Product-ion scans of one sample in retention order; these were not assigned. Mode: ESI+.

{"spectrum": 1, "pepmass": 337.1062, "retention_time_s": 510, "msms": [[337.103,1000],[335.143,246],[319.254,153],[310.891,290],[308.903,317],[281.091,219],[211.896,268],[169.049,251],[125.093,333]]}

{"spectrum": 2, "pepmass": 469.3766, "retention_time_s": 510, "msms": [[469.374,1000],[467.360,300],[466.363,182],[450.366,198],[449.329,203],[435.290,203],[434.850,177],[434.291,182],[417.687,198],[407.307,128],[405.207,53],[403.241,251],[353.131,257],[342.189,251],[327.055,337],[317.172,214],[302.819,214],[295.092,225],[291.212,208],[284.808,487],[269.210,310],[202.913,128],[184.888,449],[175.227,32],[104.972,235],[97.063,235],[96.069,193]]}

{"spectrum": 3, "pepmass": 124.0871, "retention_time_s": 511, "msms": [[124.087,1000],[87.923,117]]}

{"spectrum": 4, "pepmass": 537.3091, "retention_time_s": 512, "msms": [[537.309,1000],[531.625,155],[529.446,71],[521.435,280],[517.330,179],[501.684,113],[498.123,226],[493.674,268],[493.308,167],[467.735,226],[400.809,262],[399.862,232],[343.330,250],[315.200,345],[301.061,232],[280.861,357],[265.145,256],[233.079,387],[205.107,339],[186.889,137],[184.888,470],[181.922,214],[158.963,113],[147.093,280],[133.081,185],[107.963,315],[90.975,202]]}

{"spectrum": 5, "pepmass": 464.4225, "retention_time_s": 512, "msms": [[462.324,383],[445.909,433],[431.710,550],[421.347,333],[400.248,300],[397.227,300],[384.229,383],[378.816,300],[378.220,300],[353.209,450],[341.200,433],[334.823,350],[330.244,467],[325.808,425],[295.007,483],[276.831,367],[269.103,400],[210.879,383],[184.886,325],[183.203,408],[168.038,433],[166.982,383],[151.942,333],[127.154,475],[99.115,358],[90.977,325],[82.989,1000],[80.949,300]]}

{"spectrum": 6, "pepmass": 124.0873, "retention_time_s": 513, "msms": [[124.087,1000],[103.030,84]]}

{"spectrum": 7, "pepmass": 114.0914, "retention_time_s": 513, "msms": [[114.093,1000],[110.516,320],[96.083,330],[92.946,241]]}

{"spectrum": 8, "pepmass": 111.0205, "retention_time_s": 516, "msms": [[100.011,1000],[97.010,680],[96.110,961]]}

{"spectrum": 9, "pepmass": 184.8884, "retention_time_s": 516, "msms": [[179.983,587],[161.969,424],[145.957,35],[143.961,337],[140.936,256],[133.974,227],[127.975,198],[118.967,326],[116.969,320],[115.965,256],[114.958,1000],[99.968,250]]}

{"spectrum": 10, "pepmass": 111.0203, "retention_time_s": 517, "msms": [[111.018,682],[109.018,1000],[101.014,522],[89.001,575]]}

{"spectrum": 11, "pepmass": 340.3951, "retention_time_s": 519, "msms": [[340.394,1000],[338.796,155],[338.344,290],[325.235,140],[321.236,217],[294.946,213],[282.169,227],[278.804,155],[252.871,271],[240.125,232],[198.856,179],[163.078,266],[149.132,198],[144.018,29]]}

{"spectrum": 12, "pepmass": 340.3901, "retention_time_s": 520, "msms": [[340.394,1000],[338.339,239],[338.105,187],[322.334,154],[321.312,148],[304.816,259],[303.294,187],[300.882,177],[300.028,229],[297.300,184],[273.810,148],[271.005,118],[252.874,174],[216.932,121],[199.077,151],[197.043,144],[184.892,131],[171.136,138],[163.144,125],[156.930,121],[136.119,75],[135.109,161],[135.008,187],[123.078,151],[95.088,197]]}

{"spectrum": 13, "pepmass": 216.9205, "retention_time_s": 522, "msms": [[82.943,567],[80.950,1000]]}

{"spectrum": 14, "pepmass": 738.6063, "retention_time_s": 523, "msms": [[738.607,407],[721.602,352],[717.618,370],[675.932,352],[672.473,269],[655.599,333],[635.628,315],[589.108,398],[573.236,778],[570.636,306],[536.772,259],[489.778,278],[452.381,343],[447.709,306],[433.364,454],[430.291,407],[416.713,324],[317.279,463],[307.232,491],[284.826,444],[281.251,333],[260.951,389],[242.859,611],[192.146,602],[191.901,370],[168.037,398],[153.089,472],[145.121,1000]]}

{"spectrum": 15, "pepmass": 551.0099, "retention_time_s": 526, "msms": [[548.449,349],[542.378,434],[540.509,550],[537.021,326],[527.975,604],[517.462,364],[504.679,287],[486.774,419],[446.713,403],[383.848,357],[379.734,279],[353.808,395],[346.776,279],[307.246,271],[284.823,310],[266.854,279],[242.856,434],[226.966,364],[224.883,520],[223.065,349],[214.151,1000],[202.907,318],[185.132,388],[184.886,450],[176.131,442],[173.150,512],[117.090,566],[115.121,434]]}

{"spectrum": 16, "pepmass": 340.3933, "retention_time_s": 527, "msms": [[340.396,1000],[338.339,164],[243.848,138],[184.886,130],[125.035,275],[90.975,249]]}

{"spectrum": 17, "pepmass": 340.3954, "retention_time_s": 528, "msms": [[340.394,1000],[284.806,152],[238.210,170],[193.089,144],[193.001,222],[190.894,137],[173.074,193],[170.033,163],[168.037,126],[158.968,122],[135.116,226],[101.064,344]]}

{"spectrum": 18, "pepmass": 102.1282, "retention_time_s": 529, "msms": [[102.129,1000]]}

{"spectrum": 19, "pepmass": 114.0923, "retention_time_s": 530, "msms": [[114.091,1000]]}

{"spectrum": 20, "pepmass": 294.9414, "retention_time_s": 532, "msms": [[271.879,255],[253.858,262],[247.131,213],[226.952,454],[221.116,262],[216.017,291],[159.973,461],[158.958,376],[140.851,347],[90.979,1000],[80.947,270]]}

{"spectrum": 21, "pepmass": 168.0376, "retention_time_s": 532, "msms": [[168.036,471],[151.013,1000],[106.918,331],[85.104,493]]}

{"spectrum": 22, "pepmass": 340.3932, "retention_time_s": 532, "msms": [[340.393,1000],[321.321,219],[299.308,118],[298.858,241],[296.221,310],[274.876,134],[252.874,321],[248.772,251],[238.858,214],[231.762,32],[216.921,326],[190.908,177],[125.133,267]]}

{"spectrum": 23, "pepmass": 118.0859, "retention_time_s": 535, "msms": [[118.089,1000],[108.515,346]]}

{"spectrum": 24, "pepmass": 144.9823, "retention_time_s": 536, "msms": [[144.981,1000],[131.966,247],[123.960,201],[121.966,833],[103.954,689]]}

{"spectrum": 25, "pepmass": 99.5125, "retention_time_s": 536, "msms": [[98.004,1000],[83.060,827]]}

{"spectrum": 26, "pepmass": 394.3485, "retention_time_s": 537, "msms": [[394.349,1000],[380.665,262],[377.331,117],[367.210,47],[363.892,184],[352.776,141],[341.826,133],[323.259,180],[322.256,168],[316.826,234],[283.908,109],[282.887,137],[265.094,223],[258.858,184],[252.915,176],[227.958,211],[226.948,641],[224.874,59],[217.903,234],[195.123,129],[184.886,109],[172.886,273],[158.967,211],[157.923,23],[155.026,254],[133.086,262]]}

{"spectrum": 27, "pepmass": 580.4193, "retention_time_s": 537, "msms": [[578.470,427],[577.963,405],[568.918,489],[523.685,313],[515.872,405],[475.190,374],[346.794,321],[344.783,328],[337.276,427],[326.800,641],[305.270,344],[291.247,336],[273.208,382],[273.106,443],[252.912,328],[244.177,344],[243.181,1000],[221.012,305],[214.150,580],[208.903,298],[184.891,397],[173.152,427],[169.122,466],[162.898,298],[155.983,473],[116.115,466],[115.117,519],[100.006,336]]}

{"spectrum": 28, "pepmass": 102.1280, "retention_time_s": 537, "msms": [[102.261,209],[102.128,1000],[101.885,500]]}

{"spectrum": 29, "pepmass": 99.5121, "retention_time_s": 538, "msms": [[97.011,1000]]}

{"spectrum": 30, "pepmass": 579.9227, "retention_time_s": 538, "msms": [[571.401,396],[537.837,283],[533.710,302],[446.713,289],[439.995,340],[413.279,277],[408.765,283],[406.365,340],[310.832,283],[309.222,365],[301.217,346],[284.240,377],[283.028,283],[272.200,283],[270.723,346],[243.175,371],[241.202,358],[233.174,553],[222.187,302],[201.892,384],[190.904,277],[185.135,396],[184.894,283],[175.132,396],[173.153,1000],[117.088,302],[115.114,415],[89.059,434]]}

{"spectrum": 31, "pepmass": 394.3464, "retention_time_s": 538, "msms": [[394.347,1000],[375.308,331],[350.849,187],[343.824,295],[338.928,259],[325.799,241],[322.249,277],[320.364,36],[309.834,241],[260.861,380],[251.173,361],[227.059,331],[226.948,554],[225.166,392],[206.009,217],[190.897,277],[184.892,307],[172.116,265],[158.963,476],[120.983,385]]}

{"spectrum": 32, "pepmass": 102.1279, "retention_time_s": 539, "msms": [[102.129,1000],[101.068,484]]}

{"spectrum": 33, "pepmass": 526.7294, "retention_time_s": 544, "msms": [[524.587,315],[524.420,458],[518.897,293],[510.401,221],[507.799,243],[501.311,215],[455.775,227],[443.886,204],[392.748,188],[381.327,315],[344.769,193],[342.801,215],[338.943,182],[337.861,254],[337.105,298],[323.789,188],[302.792,271],[301.258,265],[294.820,238],[267.095,215],[260.855,221],[252.903,321],[217.082,243],[208.922,304],[190.902,1000],[188.908,282],[184.886,204],[125.029,321]]}

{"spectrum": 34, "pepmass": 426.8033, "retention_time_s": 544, "msms": [[409.767,351],[383.763,342],[373.086,211],[350.830,298],[347.810,167],[330.816,246],[324.338,553],[304.826,456],[285.112,342],[284.843,237],[275.220,430],[254.873,237],[243.842,105],[243.064,579],[226.975,491],[217.193,377],[190.903,333],[172.954,342],[158.964,333],[141.075,342],[139.036,500],[120.983,377],[90.977,1000]]}

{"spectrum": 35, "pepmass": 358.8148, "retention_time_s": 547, "msms": [[357.208,225],[326.118,364],[320.207,155],[310.836,112],[309.862,118],[306.965,53],[298.972,155],[243.849,203],[222.967,235],[208.909,230],[193.795,155],[190.902,1000],[184.884,182],[182.899,214],[173.975,43],[163.907,305],[163.070,208],[152.998,182]]}

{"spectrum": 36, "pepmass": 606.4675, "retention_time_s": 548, "msms": [[606.460,595],[603.434,514],[598.959,378],[598.438,459],[597.948,360],[542.721,369],[480.670,441],[436.806,496],[407.303,360],[402.719,396],[385.310,504],[382.750,487],[369.374,378],[306.905,459],[301.227,549],[288.846,369],[269.713,459],[267.105,378],[264.764,414],[249.201,585],[233.174,414],[231.202,676],[175.128,676],[173.158,514],[159.139,541],[115.112,1000],[115.077,504],[101.098,487]]}

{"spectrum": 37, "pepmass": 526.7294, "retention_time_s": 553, "msms": [[524.413,636],[519.372,310],[512.270,341],[511.290,341],[510.409,364],[487.370,488],[478.832,326],[445.717,395],[434.714,287],[384.755,1000],[381.337,411],[376.722,310],[350.830,357],[344.768,364],[342.773,457],[303.983,318],[284.823,411],[283.171,403],[243.845,380],[243.125,457],[226.953,302],[190.922,372],[190.900,706],[184.886,403],[169.021,380],[157.022,364],[147.991,558],[142.939,419]]}

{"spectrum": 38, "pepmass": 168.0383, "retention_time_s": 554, "msms": [[168.035,1000],[149.025,384]]}

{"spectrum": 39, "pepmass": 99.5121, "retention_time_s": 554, "msms": [[99.511,922],[99.056,1000]]}

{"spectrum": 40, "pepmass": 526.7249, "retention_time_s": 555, "msms": [[524.431,386],[524.400,404],[511.463,526],[483.398,368],[467.757,351],[460.762,404],[459.760,456],[457.840,438],[442.011,368],[414.771,456],[413.271,500],[411.797,438],[383.330,412],[356.118,684],[352.821,421],[307.292,368],[293.865,342],[289.198,500],[257.134,509],[226.956,474],[216.052,447],[208.909,518],[190.903,518],[184.981,377],[184.887,1000],[158.964,386],[145.098,360],[142.932,456]]}

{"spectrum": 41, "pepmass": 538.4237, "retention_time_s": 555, "msms": [[538.429,393],[493.485,378],[489.770,244],[446.704,333],[408.942,444],[402.746,215],[401.299,311],[387.776,467],[373.023,407],[371.807,304],[342.859,237],[342.774,378],[309.292,422],[299.312,252],[286.833,296],[282.272,1000],[258.104,385],[237.915,363],[225.232,237],[190.900,370],[185.224,319],[184.886,578],[175.997,311],[158.961,422],[146.980,133],[133.090,452],[125.031,370],[111.081,563]]}

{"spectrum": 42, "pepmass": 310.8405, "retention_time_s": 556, "msms": [[309.124,930],[306.306,437],[292.221,493],[268.298,704],[253.110,1000],[242.851,338],[240.911,563],[203.902,620],[185.882,634],[182.902,563],[175.001,690],[90.977,761]]}

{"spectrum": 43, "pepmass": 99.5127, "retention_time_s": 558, "msms": [[99.513,1000],[97.007,896],[79.161,896],[74.942,809]]}

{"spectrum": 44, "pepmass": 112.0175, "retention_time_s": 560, "msms": [[108.998,317],[108.950,984],[102.046,302],[101.008,762],[100.009,1000],[99.946,286],[99.868,317],[98.075,206]]}

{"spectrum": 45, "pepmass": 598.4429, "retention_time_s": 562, "msms": [[596.479,306],[596.445,333],[590.619,333],[580.483,456],[577.365,381],[554.758,395],[506.665,395],[503.747,361],[487.703,401],[466.180,306],[432.846,442],[430.793,395],[384.751,272],[362.929,354],[351.973,265],[305.197,265],[299.862,265],[296.884,306],[292.873,435],[284.819,333],[274.909,333],[226.950,1000],[216.926,286],[209.921,265],[206.879,272],[164.916,313],[158.963,279],[146.938,361]]}

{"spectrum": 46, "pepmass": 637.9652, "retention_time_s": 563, "msms": [[635.988,543],[601.510,536],[594.912,371],[458.779,364],[452.859,507],[447.288,350],[445.315,471],[395.359,443],[349.252,357],[344.768,364],[307.744,400],[301.727,386],[299.253,379],[298.737,386],[285.813,414],[284.819,414],[274.965,379],[272.202,1000],[261.195,443],[231.193,728],[215.155,386],[214.159,578],[185.134,828],[175.132,486],[174.158,386],[173.152,364],[117.091,393],[115.109,978]]}

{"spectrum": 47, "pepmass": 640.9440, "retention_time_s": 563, "msms": [[640.943,1000],[638.994,529],[638.470,542],[637.939,359],[629.971,372],[426.919,379],[405.315,412],[404.971,372],[388.233,372],[369.308,425],[344.067,379],[339.740,340],[330.235,385],[323.155,438],[306.887,353],[302.809,346],[301.233,385],[289.238,431],[284.843,372],[272.702,353],[272.203,379],[267.094,425],[214.168,451],[185.131,359],[173.154,614],[115.109,399],[90.975,418],[80.947,438]]}

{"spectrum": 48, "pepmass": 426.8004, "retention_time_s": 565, "msms": [[425.283,301],[386.767,451],[386.157,398],[384.764,310],[380.831,230],[380.742,372],[370.762,310],[369.886,292],[365.817,584],[361.821,416],[358.847,292],[347.798,487],[312.833,336],[290.914,283],[284.823,398],[259.896,372],[258.986,372],[244.849,310],[242.855,478],[221.870,319],[207.000,416],[191.901,434],[190.897,425],[190.021,522],[184.889,469],[179.035,425],[174.048,381],[90.978,1000]]}

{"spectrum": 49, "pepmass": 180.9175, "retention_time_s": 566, "msms": [[164.098,873],[163.975,540],[161.966,1000],[143.952,683],[134.966,381],[133.977,810],[123.045,857],[119.973,397],[118.967,524],[117.961,746],[116.971,842],[116.955,842],[114.951,317]]}

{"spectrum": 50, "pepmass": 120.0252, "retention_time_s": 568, "msms": [[116.974,369],[111.062,271],[109.518,1000],[99.509,148]]}

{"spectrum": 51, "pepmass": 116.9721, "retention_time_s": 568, "msms": [[116.142,1000]]}

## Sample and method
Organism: Homo sapiens
Mass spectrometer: maXis
Treatment: personal products before study
Time: week 0.5
Material: skin swab, Armpit
Clinical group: healthy
Method: C18 positive ESI, maXis Q-TOF
Study: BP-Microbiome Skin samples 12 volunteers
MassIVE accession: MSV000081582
